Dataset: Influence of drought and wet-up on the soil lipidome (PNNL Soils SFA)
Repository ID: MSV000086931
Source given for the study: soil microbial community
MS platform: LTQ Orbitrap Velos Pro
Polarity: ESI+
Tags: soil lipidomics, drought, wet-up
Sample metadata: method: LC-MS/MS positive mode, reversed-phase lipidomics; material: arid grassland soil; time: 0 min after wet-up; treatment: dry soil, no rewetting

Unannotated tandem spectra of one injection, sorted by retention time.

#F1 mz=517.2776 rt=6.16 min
499.3206 999
461.3194 191
481.3721 159
500.3423 142
449.2166 122
377.2753 79
353.2632 74
429.3687 50
498.4131 48
443.2197 37
459.3155 36
431.3356 32
393.2289 31
463.4001 31

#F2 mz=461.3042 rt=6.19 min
443.3063 999
351.1977 882
405.2444 328
419.2812 274
377.2610 252
425.2812 175
433.2956 159
339.1821 138
335.2245 115
391.2231 108
353.3064 106
393.2426 98
337.2056 92
359.2111 70

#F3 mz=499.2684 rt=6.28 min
481.2492 999
335.1582 934
147.0350 189
317.1561 156
153.0333 146
299.1082 132
171.0483 80
123.0615 26

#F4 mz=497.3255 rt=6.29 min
497.3312 999
479.3156 892
461.3048 647
147.0802 396
429.2627 339
239.0912 308
423.2528 286
135.1167 268
395.2567 238
411.2514 189
401.2675 177
289.1426 176
307.1525 172
355.1901 170

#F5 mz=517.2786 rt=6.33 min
499.3084 999
461.2520 301
449.2691 169
481.3838 140
377.2169 122
447.2400 75
465.3029 71
393.1758 61
500.4094 57
415.3086 50
429.3126 48
353.2078 42
471.3689 41
463.3661 38

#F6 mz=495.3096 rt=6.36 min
381.2061 999
477.2671 979
363.2192 151
459.2868 107
411.1796 90
399.2078 68
393.1914 67
477.8911 46
439.1934 35
427.3115 33
421.1833 32
449.2939 30
271.1384 22
345.2049 22

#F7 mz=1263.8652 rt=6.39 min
1245.7799 999
1194.6135 361
1246.8245 195
1227.8428 195
968.7527 138
1247.5867 136
1150.8595 135
1219.9188 133
1195.5936 132
1100.1189 111
1019.7876 110
1193.6776 109
1231.8907 109
719.3644 101

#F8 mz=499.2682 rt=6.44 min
481.2876 999
335.1533 891
147.0296 241
317.1528 195
153.0253 185
299.1191 153
171.0585 109
123.0387 49
463.2817 26

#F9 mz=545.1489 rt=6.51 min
527.3802 999
526.3820 387
517.2314 214
488.3843 196
509.4493 180
528.3038 146
477.2842 140
489.3024 95
487.3762 82
518.2217 54
421.2595 54
290.2512 51
443.3185 47
425.1687 45

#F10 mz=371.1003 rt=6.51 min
266.9987 999
355.0695 970
285.0091 781
281.0506 108
315.1228 102
353.2445 80
353.1732 73
149.0448 61
179.0338 58
339.0374 48
251.0912 45
299.0630 42
233.0798 35
299.1252 29

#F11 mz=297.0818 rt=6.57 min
281.0434 999
279.2240 244
280.2662 220
262.2772 42
261.2240 25
234.2006 22
278.2378 21
244.3090 21

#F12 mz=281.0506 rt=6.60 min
263.1913 999
245.1546 272
264.2592 239
224.9910 164
235.2383 59
179.1314 44
171.0756 34
137.0124 32
184.1798 32
109.0972 31
181.2339 24
253.2437 23
151.1972 21
149.0540 20

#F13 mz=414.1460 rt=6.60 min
395.2612 999
396.2607 849
358.1407 455
357.1817 208
397.3401 155
346.1937 103
290.1907 93
343.2523 93
345.1712 92
289.1744 84
339.1856 68
367.4073 61
329.2224 59
385.3352 51

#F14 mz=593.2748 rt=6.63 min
575.3981 999
576.4456 187
525.3391 172
574.4309 144
557.3604 124
533.3568 65
491.2768 50
509.3448 47
565.4402 42
469.2541 38
534.2606 38
537.4174 33
561.4196 32
549.4598 31

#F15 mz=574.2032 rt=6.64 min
515.2927 999
555.3907 815
556.3939 705
516.3728 491
546.2557 147
557.3995 146
501.2777 141
537.4402 118
291.1449 113
538.4083 103
517.2875 97
505.3143 92
447.2769 91
529.3502 90

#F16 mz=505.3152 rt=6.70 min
177.0204 999
487.3727 215
145.0060 131
449.2354 105
251.0677 93
489.0973 57
431.2961 34
486.5533 31
488.3893 28
469.4261 25

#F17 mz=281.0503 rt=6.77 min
263.1721 999
245.1625 432
264.2050 321
246.1613 139
179.1328 42
225.1041 36
165.1045 34
184.1907 31
155.1313 27
156.1702 26
142.1514 26
149.1320 26
221.1568 25
170.1512 23

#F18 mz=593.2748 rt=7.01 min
533.3052 999
575.4247 663
574.5737 208
534.3369 184
525.3517 168
557.4863 97
565.4128 65
576.4160 60
537.4956 39
509.3903 39
524.5421 38
535.3589 37
547.4181 37
389.0674 35

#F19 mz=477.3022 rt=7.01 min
365.1775 999
477.3025 683
364.1746 597
421.2400 224
308.1124 183
309.1142 176
459.2878 105
363.1713 103
307.1101 71
393.2422 61
341.1729 53
391.2276 45
420.2385 42
135.1166 38

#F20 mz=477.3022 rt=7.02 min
421.2252 999
420.2449 316
459.3039 167
365.1242 105
364.1572 66
419.3846 39

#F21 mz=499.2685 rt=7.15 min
481.2882 999
335.2045 989
147.0609 129
317.1447 121
153.0540 100
299.1615 91
431.3099 52
171.0432 52
463.3239 40

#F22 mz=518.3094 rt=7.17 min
518.3115 999
148.0835 989
147.0801 896
290.2679 580
293.7924 424
482.3032 396
310.2039 385
120.0802 383
155.8172 382
207.2542 368
442.0415 357
148.1635 345
459.2227 322

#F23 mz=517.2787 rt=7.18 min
499.3231 999
353.1809 168
481.2809 166
449.2550 164
500.3225 141
461.2471 86
431.3662 63
393.1815 59
457.3730 50
429.3757 47
335.1224 38
463.4126 35
411.3592 34
459.1616 33

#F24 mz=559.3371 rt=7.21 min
541.3894 999
540.4545 301
523.4382 145
491.3713 123
503.3569 117
542.3877 89
501.3781 82
435.3231 60
550.1932 55
457.3490 52
290.1580 50
473.4255 42
527.4194 41
274.1344 40

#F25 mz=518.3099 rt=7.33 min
501.2645 999
500.3975 419
483.2987 266
462.2096 79
353.1810 57
486.3308 46
482.2187 43
433.2650 37
274.2339 27
444.3510 24
290.2576 23
321.2430 22

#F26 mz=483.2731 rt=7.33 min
335.1715 999
465.3243 432
171.0493 241
153.0213 213
133.0756 123
466.3874 113
147.0305 102
301.1194 90
317.1627 67
299.2132 64
447.3322 63
415.2592 51
319.1792 46
255.1972 44

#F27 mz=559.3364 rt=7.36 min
541.3735 999
540.4078 304
542.3308 118
523.3805 109
503.2917 88
491.3553 77
475.3033 53
274.2502 52
501.3141 50
242.2322 46
355.1579 41
272.2189 40
513.4050 40
419.1340 37

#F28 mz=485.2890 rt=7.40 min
133.0197 999
467.3426 845
351.1387 460
335.1900 212
333.1411 198
466.4137 179
169.0189 162
147.0215 158
187.0060 110
449.3310 99
417.3277 82
153.0093 75
429.2544 70
303.2043 67

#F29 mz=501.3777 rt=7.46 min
483.3833 999
409.3227 866
427.3425 477
353.2963 217
371.2803 43
335.3642 20

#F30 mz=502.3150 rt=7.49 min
485.3648 999
486.3403 768
411.3652 216
429.3731 127
467.3999 117
447.2209 74
410.3963 51
409.4344 40
435.3045 38
428.4061 37
355.2896 35
353.3045 25
445.4300 24
457.4854 23
